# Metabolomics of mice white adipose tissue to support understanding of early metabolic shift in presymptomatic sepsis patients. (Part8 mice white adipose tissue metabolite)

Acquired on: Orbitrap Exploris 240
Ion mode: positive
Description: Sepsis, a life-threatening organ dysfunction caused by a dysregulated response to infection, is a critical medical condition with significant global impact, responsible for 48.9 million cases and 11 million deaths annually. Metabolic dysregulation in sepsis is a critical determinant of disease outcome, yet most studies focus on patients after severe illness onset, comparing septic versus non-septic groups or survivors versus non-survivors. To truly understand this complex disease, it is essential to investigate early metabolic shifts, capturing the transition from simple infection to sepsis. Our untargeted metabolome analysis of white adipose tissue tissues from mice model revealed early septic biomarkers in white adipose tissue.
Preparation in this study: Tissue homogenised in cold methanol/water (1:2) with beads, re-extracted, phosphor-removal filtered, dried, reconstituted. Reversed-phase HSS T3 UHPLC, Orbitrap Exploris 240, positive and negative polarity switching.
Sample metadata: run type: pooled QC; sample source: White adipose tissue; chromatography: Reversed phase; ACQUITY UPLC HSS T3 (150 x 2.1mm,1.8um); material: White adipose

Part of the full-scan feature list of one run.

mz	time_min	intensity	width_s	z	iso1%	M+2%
275.075	5.18	3.7e6	3	1	11	-
505.179	5.18	2.0e6	2	-	-	-
253.093	5.18	1.1e6	3	-	-	-
291.049	5.18	9.4e5	3	1	10	-
601.032	5.22	1.1e6	3	3	98	-
208.133	5.23	1.3e6	5	1	13	-
189.123	5.24	1.1e6	3	-	-	-
132.958	5.24	1.0e6	15	1	3	-
118.086	5.24	9.7e5	5	-	-	-
152.057	5.25	2.0e7	3	1	6	-
268.104	5.25	4.8e6	3	1	10	-
290.086	5.25	2.4e6	3	1	9	-
217.155	5.32	1.4e6	3	1	12	-
118.086	5.32	1.0e6	13	-	-	-
153.041	5.33	5.9e6	3	1	6	-
285.083	5.33	3.8e6	3	1	12	-
558.333	5.33	1.3e6	3	3	97	-
302.196	5.33	1.1e6	3	1	14	-
192.138	5.33	9.7e5	4	1	12	-
346.091	5.34	1.9e7	3	1	11	2
307.065	5.34	2.0e6	3	1	11	-
268.104	5.38	8.9e6	3	1	11	1
243.183	5.41	9.2e6	3	2	29	-
485.359	5.41	1.9e6	3	1	30	-
225.087	5.43	1.3e6	3	1	11	-
337.080	5.43	9.9e5	3	-	-	-
164.074	5.45	4.1e6	3	1	7	3
147.047	5.45	1.3e6	3	1	6	-
391.201	5.45	1.0e6	3	1	17	-
252.109	5.46	1.6e7	3	1	11	1
136.062	5.46	3.3e6	3	1	7	-
104.053	5.46	1.1e6	3	-	-	-
132.958	5.46	1.1e6	20	1	2	-
128.131	5.51	5.2e7	3	1	8	-
196.118	5.51	3.3e6	3	1	9	-
274.061	5.51	1.5e6	3	1	10	13
401.185	5.51	1.2e6	3	1	20	15
746.435	5.51	1.2e6	3	1	38	-
174.136	5.52	1.6e8	3	1	9	1
127.125	5.52	1.1e7	3	-	-	-
173.130	5.52	9.2e6	3	-	-	-
127.050	5.52	3.4e6	3	1	5	-
157.110	5.52	2.2e6	3	1	10	3
574.313	5.52	2.1e6	3	1	27	-
416.227	5.52	1.1e6	3	1	22	-
347.265	5.52	1.1e6	3	-	-	-
573.306	5.52	1.1e6	3	-	-	-
156.104	5.52	1.0e6	3	-	-	-
265.079	5.53	6.0e6	3	1	12	-
232.154	5.53	1.9e6	3	1	15	-
359.240	5.53	1.0e6	3	-	-	-
322.187	5.55	1.4e6	3	1	14	-
166.086	5.57	1.7e7	3	1	10	-
120.081	5.57	1.1e7	3	1	8	-
232.154	5.61	3.5e6	3	1	11	-
243.183	5.63	1.1e7	3	2	28	-
485.359	5.63	1.8e6	3	1	29	-
359.104	5.63	1.0e6	3	1	15	-
316.212	5.64	1.4e6	3	-	-	-
302.196	5.66	2.8e6	3	1	17	-
195.123	5.67	1.3e7	3	1	9	1
89.060	5.67	1.3e6	3	1	6	-
133.086	5.67	1.3e6	3	1	6	-
317.210	5.68	1.2e6	3	3	48	-
132.958	5.68	1.1e6	6	-	-	-
219.134	5.68	9.5e5	3	-	-	-
118.086	5.69	9.6e5	14	1	7	-
384.772	5.75	2.6e6	3	2	46	-
260.160	5.79	1.5e6	3	1	10	-
132.958	5.79	1.2e6	6	1	3	-
220.118	5.80	2.0e7	3	1	10	1
242.100	5.80	1.9e6	3	1	9	-
221.170	5.83	1.1e6	3	2	25	-
203.139	5.87	1.9e6	3	1	9	-
384.772	5.89	2.9e6	3	2	44	-
233.150	5.89	1.2e6	3	1	10	-
256.850	5.89	1.1e6	3	3	43	-
316.212	5.90	1.2e7	3	1	17	2
253.128	5.91	1.0e6	3	1	11	7
118.086	5.91	9.5e5	71	-	-	-
152.071	5.94	2.9e6	3	1	9	-
393.225	5.95	1.1e6	3	1	20	-
203.139	5.99	1.4e6	3	-	-	-
580.620	5.99	9.3e5	3	3	102	-
239.149	6.00	1.8e7	3	1	11	1
256.175	6.00	1.5e6	3	1	12	-
133.086	6.00	1.0e6	3	-	-	-
408.253	6.04	1.4e6	3	2	41	-
235.111	6.05	9.9e5	3	-	-	-
563.666	6.08	1.1e6	3	3	95	-
300.199	6.10	2.2e6	4	2	36	-
599.390	6.11	1.4e6	3	1	34	7
231.170	6.12	1.3e6	5	1	12	-
146.118	6.14	4.0e6	3	-	-	-
188.071	6.15	5.1e6	3	-	-	-
159.065	6.15	3.6e6	4	1	8	-
205.097	6.15	2.6e6	3	1	12	-
199.058	6.15	1.1e6	5	1	8	-
316.212	6.16	1.9e7	3	1	17	2
708.077	6.17	4.1e6	3	3	118	-
531.560	6.17	2.6e6	3	-	-	-
531.309	6.17	2.0e6	3	2	89	-
117.055	6.18	1.5e6	4	1	4	-
267.134	6.20	1.5e6	3	1	14	-
237.123	6.20	1.4e6	3	1	13	-
146.118	6.21	7.1e6	3	1	7	-
155.154	6.21	7.0e6	4	1	11	-
86.096	6.21	2.9e6	3	1	5	-
300.200	6.22	8.8e6	3	1	9	-
283.175	6.22	6.8e6	3	1	13	-
599.390	6.22	1.8e6	3	1	31	7
300.700	6.22	1.4e6	3	2	57	-
217.155	6.26	1.0e6	3	-	-	-
246.170	6.27	3.3e6	3	1	13	-
441.788	6.31	2.0e6	3	2	53	-
231.170	6.32	6.7e6	3	1	11	1
237.123	6.34	1.2e6	3	-	-	-
130.159	6.35	2.4e6	3	1	8	-
344.228	6.36	6.2e6	3	1	15	2
114.091	6.36	4.8e6	3	1	7	-
327.201	6.36	1.9e6	3	1	16	-
272.186	6.39	1.4e6	3	1	15	-
180.102	6.41	4.5e6	3	1	11	-
120.081	6.41	1.6e6	3	-	-	-
149.074	6.42	3.7e6	3	-	-	-
301.119	6.42	2.4e6	3	1	11	-
261.127	6.42	2.3e6	3	1	13	-
279.137	6.42	1.4e6	3	1	12	-
402.233	6.43	9.9e5	3	1	17	-
295.165	6.44	1.4e6	3	1	17	-
234.134	6.45	6.2e6	3	1	11	-
512.300	6.45	1.8e6	3	3	82	-
576.650	6.45	1.7e6	3	3	92	-
256.116	6.45	1.4e6	3	-	-	-
650.360	6.48	1.8e6	3	3	103	-
245.186	6.48	1.1e6	3	-	-	-
388.254	6.49	6.9e6	3	1	20	3
263.142	6.50	1.1e6	3	1	12	-
458.309	6.50	1.0e6	3	-	-	-
227.175	6.51	3.1e6	4	1	12	-
265.155	6.52	5.3e6	3	1	15	-
432.280	6.58	4.3e6	3	1	19	-
304.166	6.58	9.9e5	3	-	-	-
245.186	6.60	3.2e6	3	1	13	-
401.287	6.62	1.1e6	3	1	21	-
476.306	6.65	4.1e6	3	1	23	-
238.099	6.67	7.8e8	3	1	14	32
207.057	6.67	8.6e6	3	1	11	23
220.089	6.67	4.2e6	3	1	9	33
125.016	6.67	3.6e6	3	-	-	-
240.080	6.67	1.8e6	3	-	-	-
240.083	6.67	1.5e6	3	-	-	-
127.013	6.67	1.1e6	3	-	-	-
179.062	6.68	2.6e6	3	-	-	-
430.243	6.69	9.2e6	3	1	22	-
202.078	6.69	2.5e6	3	-	-	-
245.186	6.69	2.0e6	3	-	-	-
686.158	6.69	1.3e6	3	-	-	-
582.810	6.69	1.1e6	3	-	-	-
776.743	6.69	1.1e6	3	-	-	-
685.907	6.69	1.0e6	2	2	111	-
829.211	6.69	1.0e6	3	-	-	-
828.959	6.69	1.0e6	3	2	53	-
221.111	6.70	1.9e7	3	1	12	-
224.084	6.70	1.8e6	2	-	-	-
520.333	6.72	2.9e6	3	1	26	-
357.215	6.73	1.0e6	3	2	33	-
279.170	6.77	2.5e6	3	-	-	-
564.359	6.78	2.0e6	3	1	25	-
249.127	6.80	1.9e6	3	1	11	-
330.239	6.81	9.6e5	3	-	-	-
608.386	6.83	1.1e6	3	1	32	-
170.118	6.84	3.9e6	3	1	10	-
279.170	6.84	3.8e6	3	1	14	-
210.110	6.84	1.6e6	3	-	-	-
172.133	6.87	2.6e6	5	1	10	-
226.141	6.87	1.3e6	4	1	10	-
155.107	6.87	1.2e6	5	1	11	-
194.115	6.87	9.9e5	4	-	-	-
159.065	6.90	5.9e6	3	1	8	-
236.113	6.90	4.3e6	3	-	-	-
267.131	6.90	2.0e6	3	1	13	-
200.128	6.90	1.7e6	3	-	-	-
217.107	6.92	9.6e6	3	1	11	-
245.186	6.92	3.7e6	3	1	14	-
173.081	6.92	1.0e6	3	-	-	-
350.207	6.93	2.2e6	3	-	-	-
502.785	6.93	1.5e6	3	2	55	-
276.181	6.94	1.1e6	3	-	-	-
626.596	6.97	1.0e6	3	2	39	-
763.479	7.00	3.5e6	3	-	-	-
763.403	7.00	3.5e6	3	-	-	-
763.326	7.00	3.3e6	3	-	-	-
826.935	7.00	3.3e6	3	-	-	-
826.852	7.00	3.1e6	3	-	-	-
763.249	7.00	3.1e6	3	-	-	-
826.769	7.00	2.8e6	3	3	88	-
763.556	7.00	2.4e6	3	-	-	-
901.837	7.00	1.8e6	3	-	-	-
763.173	7.00	1.8e6	3	-	-	-
